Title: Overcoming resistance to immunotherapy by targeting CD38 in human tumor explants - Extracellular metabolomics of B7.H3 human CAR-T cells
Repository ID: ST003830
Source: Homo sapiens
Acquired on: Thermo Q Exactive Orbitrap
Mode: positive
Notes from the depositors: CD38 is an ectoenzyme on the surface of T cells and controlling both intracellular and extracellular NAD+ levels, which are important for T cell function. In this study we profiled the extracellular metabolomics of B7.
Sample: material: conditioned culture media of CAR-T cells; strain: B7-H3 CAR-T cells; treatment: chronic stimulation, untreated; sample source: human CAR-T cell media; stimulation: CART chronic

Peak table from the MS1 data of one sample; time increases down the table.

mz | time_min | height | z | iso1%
300.069 | 4.73 | 2.5e5 | - | -
325.154 | 4.75 | 1.0e6 | - | -
170.092 | 4.75 | 7.7e5 | - | -
353.088 | 4.75 | 5.3e5 | - | -
322.176 | 4.75 | 4.0e5 | - | -
90.055 | 4.75 | 3.3e5 | - | -
293.113 | 4.75 | 2.8e5 | - | -
152.082 | 4.75 | 2.7e5 | - | -
283.122 | 4.75 | 2.4e5 | - | -
166.073 | 4.77 | 2.3e6 | - | -
114.037 | 4.77 | 1.7e6 | - | -
199.085 | 4.77 | 1.3e6 | - | -
120.045 | 4.77 | 6.0e5 | - | -
96.056 | 4.77 | 3.5e5 | - | -
250.092 | 4.79 | 2.3e6 | 1 | 16
241.155 | 4.79 | 2.2e6 | - | -
226.082 | 4.79 | 1.9e6 | - | -
597.205 | 4.79 | 1.1e6 | - | -
411.178 | 4.79 | 1.0e6 | - | -
166.027 | 4.79 | 6.8e5 | - | -
175.118 | 4.79 | 4.2e5 | - | -
91.054 | 4.81 | 1.7e6 | - | -
298.114 | 4.81 | 1.3e6 | - | -
120.065 | 4.81 | 1.1e6 | - | -
237.087 | 4.81 | 5.2e5 | - | -
353.295 | 4.81 | 4.6e5 | - | -
490.175 | 4.81 | 3.2e5 | - | -
130.050 | 4.81 | 3.0e5 | - | -
120.116 | 4.83 | 1.1e6 | - | -
105.070 | 4.83 | 6.8e5 | - | -
246.099 | 4.85 | 1.9e6 | - | -
454.135 | 4.85 | 1.5e6 | - | -
166.076 | 4.85 | 1.2e6 | - | -
166.062 | 4.85 | 1.1e6 | - | -
166.109 | 4.85 | 9.6e5 | - | -
158.090 | 4.85 | 6.8e5 | - | -
152.108 | 4.85 | 6.5e5 | - | -
598.207 | 4.85 | 5.8e5 | - | -
312.127 | 4.85 | 4.6e5 | - | -
132.053 | 4.85 | 4.6e5 | - | -
88.278 | 4.85 | 3.8e5 | - | -
242.158 | 4.85 | 3.7e5 | - | -
727.208 | 4.87 | 1.9e6 | 1 | 47
77.038 | 4.87 | 1.3e6 | - | -
121.065 | 4.87 | 8.7e5 | - | -
247.091 | 4.87 | 6.9e5 | - | -
177.102 | 4.87 | 6.1e5 | - | -
93.070 | 4.87 | 3.7e5 | - | -
189.070 | 4.87 | 3.6e5 | - | -
111.081 | 4.89 | 2.5e6 | - | -
121.078 | 4.89 | 2.0e6 | - | -
210.050 | 4.89 | 1.4e6 | - | -
102.046 | 4.89 | 7.7e5 | - | -
560.206 | 4.89 | 5.3e5 | - | -
467.196 | 4.89 | 4.3e5 | - | -
347.137 | 4.89 | 3.8e5 | - | -
244.063 | 4.89 | 3.3e5 | - | -
91.736 | 4.89 | 3.0e5 | - | -
207.113 | 4.91 | 2.4e6 | 1 | 14
331.109 | 4.91 | 2.3e6 | - | -
311.122 | 4.91 | 1.7e6 | - | -
550.198 | 4.91 | 1.6e6 | 1 | 36
174.058 | 4.91 | 1.3e6 | - | -
148.076 | 4.91 | 1.0e6 | - | -
263.121 | 4.91 | 1.0e6 | - | -
178.086 | 4.91 | 9.2e5 | - | -
268.133 | 4.91 | 6.9e5 | - | -
79.054 | 4.91 | 6.1e5 | - | -
311.160 | 4.91 | 5.3e5 | - | -
186.088 | 4.91 | 4.9e5 | - | -
178.118 | 4.91 | 3.5e5 | - | -
357.118 | 4.91 | 3.3e5 | - | -
199.116 | 4.91 | 3.2e5 | - | -
236.092 | 4.91 | 3.1e5 | - | -
166.030 | 4.92 | 1.6e6 | - | -
158.093 | 4.92 | 4.8e5 | - | -
169.084 | 4.92 | 4.1e5 | - | -
128.053 | 4.94 | 1.4e6 | - | -
120.046 | 4.94 | 1.1e6 | - | -
120.091 | 4.94 | 4.8e5 | - | -
228.088 | 4.94 | 3.7e5 | - | -
356.116 | 4.96 | 2.2e6 | - | -
353.139 | 4.96 | 2.0e6 | - | -
705.226 | 4.96 | 1.8e6 | 1 | 40
114.037 | 4.96 | 1.7e6 | - | -
128.071 | 4.96 | 1.4e6 | - | -
353.099 | 4.96 | 1.2e6 | - | -
404.218 | 4.96 | 1.1e6 | - | -
119.073 | 4.96 | 1.1e6 | - | -
145.084 | 4.96 | 8.8e5 | - | -
518.196 | 4.96 | 8.4e5 | - | -
481.175 | 4.96 | 6.4e5 | - | -
347.083 | 4.96 | 6.1e5 | - | -
395.127 | 4.96 | 5.3e5 | - | -
377.105 | 4.96 | 4.9e5 | - | -
174.113 | 4.96 | 4.9e5 | - | -
393.069 | 4.96 | 4.9e5 | - | -
187.225 | 4.96 | 4.4e5 | - | -
192.102 | 4.96 | 4.4e5 | - | -
353.094 | 4.98 | 1.6e6 | - | -
307.112 | 4.98 | 1.0e6 | - | -
217.064 | 4.98 | 7.2e5 | - | -
420.202 | 4.98 | 4.1e5 | - | -
353.152 | 4.98 | 4.0e5 | - | -
291.640 | 4.98 | 3.7e5 | - | -
120.090 | 4.98 | 3.4e5 | - | -
178.123 | 4.98 | 3.4e5 | - | -
367.139 | 4.98 | 3.1e5 | - | -
615.230 | 4.98 | 3.0e5 | - | -
157.061 | 4.98 | 2.8e5 | - | -
313.176 | 4.98 | 2.4e5 | - | -
173.045 | 5.00 | 2.1e6 | - | -
166.142 | 5.00 | 9.4e5 | - | -
186.076 | 5.00 | 8.3e5 | - | -
166.100 | 5.00 | 6.6e5 | - | -
120.089 | 5.00 | 5.5e5 | - | -
201.087 | 5.00 | 4.3e5 | - | -
279.159 | 5.00 | 4.2e5 | - | -
181.080 | 5.00 | 3.2e5 | - | -
353.289 | 5.00 | 2.9e5 | - | -
100.076 | 5.00 | 2.7e5 | - | -
155.034 | 5.02 | 1.6e6 | - | -
294.170 | 5.02 | 5.3e5 | - | -
198.078 | 5.02 | 4.8e5 | - | -
207.124 | 5.02 | 4.2e5 | - | -
123.040 | 5.02 | 3.9e5 | - | -
352.941 | 5.02 | 3.8e5 | - | -
230.139 | 5.04 | 1.7e6 | - | -
398.128 | 5.04 | 7.2e5 | - | -
290.087 | 5.04 | 5.0e5 | - | -
405.221 | 5.04 | 4.0e5 | - | -
210.088 | 5.04 | 2.7e5 | - | -
269.099 | 5.04 | 2.3e5 | - | -
325.121 | 5.06 | 9.8e5 | - | -
95.060 | 5.06 | 4.4e5 | - | -
261.108 | 5.06 | 3.1e5 | - | -
200.092 | 5.08 | 8.2e5 | - | -
320.151 | 5.08 | 7.8e5 | - | -
127.123 | 5.08 | 4.6e5 | - | -
250.051 | 5.08 | 3.0e5 | - | -
251.096 | 5.08 | 2.6e5 | - | -
227.139 | 5.08 | 2.4e5 | - | -
258.134 | 5.10 | 2.0e6 | - | -
252.034 | 5.10 | 4.6e5 | - | -
332.111 | 5.10 | 4.5e5 | - | -
86.096 | 5.10 | 3.2e5 | - | -
292.139 | 5.10 | 2.8e5 | - | -
84.081 | 5.10 | 2.7e5 | - | -
231.098 | 5.12 | 1.9e6 | 1 | 12
393.192 | 5.12 | 5.9e5 | - | -
220.082 | 5.12 | 5.6e5 | - | -
458.200 | 5.12 | 5.1e5 | - | -
128.954 | 5.12 | 3.9e5 | - | -
457.204 | 5.12 | 3.3e5 | - | -
212.128 | 5.12 | 3.0e5 | - | -
237.114 | 5.12 | 2.5e5 | - | -
169.134 | 5.12 | 2.4e5 | - | -
326.124 | 5.12 | 2.4e5 | - | -
132.102 | 5.14 | 2.7e6 | - | -
139.098 | 5.14 | 8.5e5 | - | -
294.137 | 5.14 | 6.3e5 | - | -
358.167 | 5.14 | 6.1e5 | - | -
222.080 | 5.14 | 4.8e5 | - | -
202.180 | 5.14 | 4.7e5 | - | -
129.066 | 5.14 | 3.4e5 | - | -
337.147 | 5.14 | 3.1e5 | - | -
273.078 | 5.14 | 2.8e5 | - | -
226.180 | 5.14 | 2.7e5 | - | -
276.128 | 5.14 | 2.7e5 | - | -
383.218 | 5.14 | 2.3e5 | - | -
189.073 | 5.15 | 1.3e6 | - | -
137.039 | 5.15 | 1.2e6 | - | -
395.191 | 5.15 | 4.9e5 | - | -
204.087 | 5.15 | 4.8e5 | - | -
319.043 | 5.15 | 4.7e5 | - | -
510.222 | 5.15 | 4.0e5 | - | -
240.143 | 5.15 | 4.0e5 | - | -
155.107 | 5.15 | 3.4e5 | - | -
317.140 | 5.15 | 3.1e5 | - | -
112.084 | 5.15 | 2.6e5 | - | -
231.142 | 5.15 | 2.3e5 | - | -
294.177 | 5.15 | 2.3e5 | - | -
231.044 | 5.17 | 6.3e5 | - | -
118.067 | 5.17 | 6.3e5 | - | -
176.092 | 5.17 | 3.6e5 | - | -
254.141 | 5.17 | 3.0e5 | - | -
157.067 | 5.19 | 2.7e6 | - | -
292.125 | 5.19 | 2.3e6 | - | -
101.041 | 5.19 | 2.3e6 | - | -
104.071 | 5.19 | 2.2e6 | - | -
214.074 | 5.19 | 1.4e6 | - | -
175.077 | 5.19 | 1.3e6 | - | -
308.155 | 5.19 | 1.3e6 | - | -
248.149 | 5.19 | 8.6e5 | - | -
315.102 | 5.19 | 7.2e5 | - | -
124.057 | 5.19 | 5.6e5 | - | -
126.060 | 5.19 | 5.0e5 | - | -
314.106 | 5.19 | 4.9e5 | - | -
514.155 | 5.19 | 4.7e5 | - | -
100.044 | 5.19 | 4.4e5 | - | -
242.284 | 5.19 | 4.3e5 | - | -
340.141 | 5.19 | 3.0e5 | - | -
98.060 | 5.19 | 2.8e5 | - | -
261.121 | 5.19 | 2.7e5 | - | -
144.051 | 5.19 | 2.6e5 | - | -
214.065 | 5.19 | 2.6e5 | - | -
156.102 | 5.19 | 2.5e5 | - | -
142.067 | 5.21 | 2.6e6 | - | -
255.098 | 5.21 | 2.5e6 | - | -
192.092 | 5.21 | 2.1e6 | - | -
410.181 | 5.21 | 2.0e6 | - | -
137.040 | 5.21 | 1.6e6 | - | -
409.185 | 5.21 | 1.5e6 | - | -
144.066 | 5.21 | 1.1e6 | - | -
240.109 | 5.21 | 8.0e5 | - | -
312.095 | 5.21 | 6.6e5 | - | -
137.003 | 5.21 | 6.3e5 | - | -
185.092 | 5.21 | 6.3e5 | - | -
137.055 | 5.21 | 4.2e5 | - | -
376.177 | 5.21 | 4.1e5 | - | -
139.053 | 5.21 | 3.8e5 | - | -
160.025 | 5.21 | 3.6e5 | - | -
174.081 | 5.21 | 3.5e5 | - | -
195.077 | 5.21 | 2.6e5 | - | -
213.124 | 5.21 | 2.6e5 | - | -
394.188 | 5.23 | 2.8e6 | - | -
414.121 | 5.23 | 2.5e6 | 1 | 17
190.108 | 5.23 | 1.5e6 | 1 | 14
273.084 | 5.23 | 1.3e6 | - | -
168.063 | 5.23 | 5.9e5 | - | -
242.114 | 5.23 | 5.7e5 | - | -
412.129 | 5.23 | 5.6e5 | - | -
123.081 | 5.23 | 5.4e5 | - | -
511.138 | 5.23 | 5.3e5 | - | -
291.119 | 5.23 | 4.9e5 | - | -
408.188 | 5.23 | 4.9e5 | - | -
156.066 | 5.23 | 4.3e5 | - | -
388.125 | 5.23 | 3.9e5 | - | -
283.122 | 5.23 | 3.6e5 | - | -
505.243 | 5.23 | 3.4e5 | - | -
288.092 | 5.23 | 3.4e5 | - | -
291.128 | 5.23 | 3.3e5 | - | -
130.050 | 5.23 | 3.1e5 | - | -
174.076 | 5.23 | 3.0e5 | - | -
283.140 | 5.23 | 2.8e5 | - | -
137.035 | 5.23 | 2.8e5 | - | -
170.118 | 5.23 | 2.7e5 | - | -
150.055 | 5.23 | 2.7e5 | - | -
234.097 | 5.23 | 2.5e5 | - | -
183.069 | 5.23 | 2.4e5 | - | -
173.137 | 5.23 | 2.4e5 | - | -
119.051 | 5.23 | 2.3e5 | - | -
228.098 | 5.25 | 1.3e6 | - | -
200.055 | 5.25 | 1.0e6 | - | -
234.077 | 5.25 | 9.9e5 | - | -
194.091 | 5.25 | 7.9e5 | - | -
248.094 | 5.25 | 6.9e5 | - | -
137.004 | 5.25 | 5.1e5 | - | -
364.136 | 5.25 | 4.4e5 | - | -
137.056 | 5.25 | 4.1e5 | - | -
282.118 | 5.25 | 3.9e5 | - | -
158.070 | 5.25 | 3.7e5 | - | -
260.044 | 5.25 | 3.6e5 | - | -
237.052 | 5.25 | 3.3e5 | - | -
318.047 | 5.25 | 3.3e5 | - | -
400.244 | 5.25 | 3.1e5 | - | -
143.082 | 5.25 | 2.6e5 | - | -
413.125 | 5.27 | 2.0e6 | - | -
127.056 | 5.27 | 1.6e6 | - | -
194.085 | 5.27 | 7.9e5 | - | -
178.072 | 5.27 | 7.1e5 | - | -
141.071 | 5.27 | 6.3e5 | - | -
261.040 | 5.27 | 6.0e5 | - | -
110.035 | 5.27 | 5.9e5 | - | -
145.047 | 5.27 | 4.5e5 | - | -
126.055 | 5.27 | 3.9e5 | - | -
102.055 | 5.27 | 3.9e5 | - | -
207.072 | 5.27 | 2.7e5 | - | -
217.155 | 5.27 | 2.7e5 | - | -
280.139 | 5.27 | 2.3e5 | - | -
316.137 | 5.29 | 2.5e6 | - | -
142.050 | 5.29 | 1.3e6 | - | -
509.218 | 5.29 | 1.2e6 | - | -
119.035 | 5.29 | 8.6e5 | - | -
156.071 | 5.29 | 7.3e5 | - | -
124.039 | 5.29 | 5.9e5 | - | -
172.097 | 5.29 | 5.4e5 | - | -
513.159 | 5.29 | 5.4e5 | - | -
308.117 | 5.29 | 5.0e5 | - | -
73.076 | 5.29 | 4.9e5 | - | -
329.093 | 5.29 | 4.6e5 | - | -
186.160 | 5.29 | 4.4e5 | - | -
269.137 | 5.29 | 3.7e5 | - | -
212.103 | 5.29 | 3.6e5 | - | -
201.074 | 5.29 | 3.5e5 | - | -
115.123 | 5.29 | 2.9e5 | - | -
75.044 | 5.29 | 2.9e5 | - | -
171.149 | 5.29 | 2.8e5 | - | -
375.122 | 5.29 | 2.7e5 | - | -
172.061 | 5.29 | 2.7e5 | - | -
168.083 | 5.29 | 2.6e5 | - | -
262.165 | 5.31 | 1.0e6 | - | -
147.085 | 5.31 | 6.4e5 | - | -
162.076 | 5.31 | 4.8e5 | - | -
156.051 | 5.31 | 4.4e5 | - | -
140.082 | 5.31 | 4.3e5 | - | -
176.070 | 5.31 | 3.9e5 | - | -
104.107 | 5.31 | 3.6e5 | - | -
429.159 | 5.31 | 3.3e5 | - | -
347.103 | 5.31 | 3.0e5 | - | -
218.102 | 5.31 | 3.0e5 | - | -
200.201 | 5.31 | 3.0e5 | - | -
284.124 | 5.31 | 2.8e5 | - | -
170.092 | 5.31 | 2.5e5 | - | -
98.071 | 5.31 | 2.5e5 | - | -
198.113 | 5.31 | 2.5e5 | - | -
214.144 | 5.31 | 2.5e5 | - | -
213.087 | 5.31 | 2.3e5 | - | -
148.097 | 5.33 | 9.7e5 | - | -
310.113 | 5.33 | 6.5e5 | - | -
370.078 | 5.33 | 4.2e5 | - | -
302.104 | 5.33 | 3.2e5 | - | -
411.185 | 5.33 | 3.1e5 | - | -
208.064 | 5.33 | 2.6e5 | - | -
132.097 | 5.35 | 2.3e6 | - | -
324.182 | 5.35 | 1.8e6 | - | -
266.104 | 5.35 | 1.6e6 | - | -
423.219 | 5.35 | 1.4e6 | - | -
323.186 | 5.35 | 4.8e5 | - | -
296.070 | 5.35 | 4.0e5 | - | -
528.190 | 5.35 | 3.1e5 | - | -
428.156 | 5.37 | 1.1e6 | - | -
427.160 | 5.37 | 4.9e5 | - | -
275.158 | 5.37 | 4.9e5 | - | -
380.172 | 5.37 | 4.5e5 | - | -
366.137 | 5.37 | 3.1e5 | - | -
177.000 | 5.37 | 3.0e5 | - | -
144.175 | 5.37 | 2.8e5 | - | -
128.082 | 5.37 | 2.7e5 | - | -
265.108 | 5.37 | 2.5e5 | - | -
86.093 | 5.39 | 8.3e5 | - | -
132.117 | 5.39 | 6.0e5 | - | -
132.083 | 5.39 | 5.6e5 | - | -
232.135 | 5.39 | 3.1e5 | - | -
269.144 | 5.40 | 2.5e6 | - | -
132.095 | 5.40 | 2.2e6 | - | -
345.131 | 5.40 | 3.5e5 | - | -
86.088 | 5.40 | 3.1e5 | - | -
258.108 | 5.42 | 1.2e6 | - | -
187.108 | 5.42 | 9.3e5 | - | -
241.082 | 5.42 | 5.8e5 | - | -
329.142 | 5.42 | 3.9e5 | - | -
132.092 | 5.44 | 1.4e6 | - | -
245.150 | 5.44 | 1.1e6 | - | -
217.097 | 5.44 | 4.7e5 | - | -
514.313 | 5.44 | 3.2e5 | - | -
112.112 | 5.44 | 3.2e5 | - | -
436.162 | 5.44 | 2.7e5 | - | -
136.076 | 5.46 | 1.4e6 | - | -
120.045 | 5.46 | 3.9e5 | - | -
319.116 | 5.46 | 3.6e5 | - | -
144.102 | 5.48 | 1.8e6 | - | -
132.061 | 5.48 | 1.8e6 | - | -
126.066 | 5.48 | 1.7e6 | - | -
132.110 | 5.48 | 1.6e6 | - | -
86.094 | 5.48 | 1.4e6 | - | -
146.060 | 5.48 | 5.1e5 | - | -
291.170 | 5.48 | 4.9e5 | - | -
210.079 | 5.48 | 3.4e5 | - | -
192.066 | 5.50 | 2.0e6 | 1 | 15
138.116 | 5.50 | 1.3e6 | - | -
102.066 | 5.50 | 5.6e5 | - | -
75.031 | 5.50 | 3.9e5 | - | -
231.074 | 5.50 | 3.4e5 | - | -
270.145 | 5.50 | 3.1e5 | - | -
246.153 | 5.54 | 2.3e5 | - | -
86.118 | 5.58 | 6.1e5 | - | -
343.064 | 5.58 | 4.1e5 | - | -
326.192 | 5.58 | 3.3e5 | - | -
200.201 | 5.58 | 2.8e5 | - | -
86.105 | 5.58 | 2.8e5 | - | -
227.086 | 5.60 | 5.4e5 | - | -
269.125 | 5.60 | 4.5e5 | - | -
86.090 | 5.60 | 2.4e5 | - | -
133.108 | 5.61 | 1.7e6 | - | -
420.150 | 5.61 | 3.3e5 | - | -
244.154 | 5.61 | 3.0e5 | - | -
303.228 | 5.61 | 2.8e5 | - | -
214.071 | 5.61 | 2.6e5 | - | -
320.134 | 5.65 | 9.8e5 | 1 | 26
168.077 | 5.69 | 3.7e5 | - | -
112.112 | 5.69 | 3.2e5 | - | -
98.071 | 5.69 | 2.8e5 | - | -
333.090 | 5.69 | 2.6e5 | - | -
176.092 | 5.71 | 3.1e5 | - | -
158.081 | 5.73 | 1.1e6 | - | -
207.124 | 5.73 | 3.2e5 | - | -
202.180 | 5.73 | 3.1e5 | - | -
280.139 | 5.73 | 3.0e5 | - | -
186.113 | 5.73 | 2.4e5 | - | -
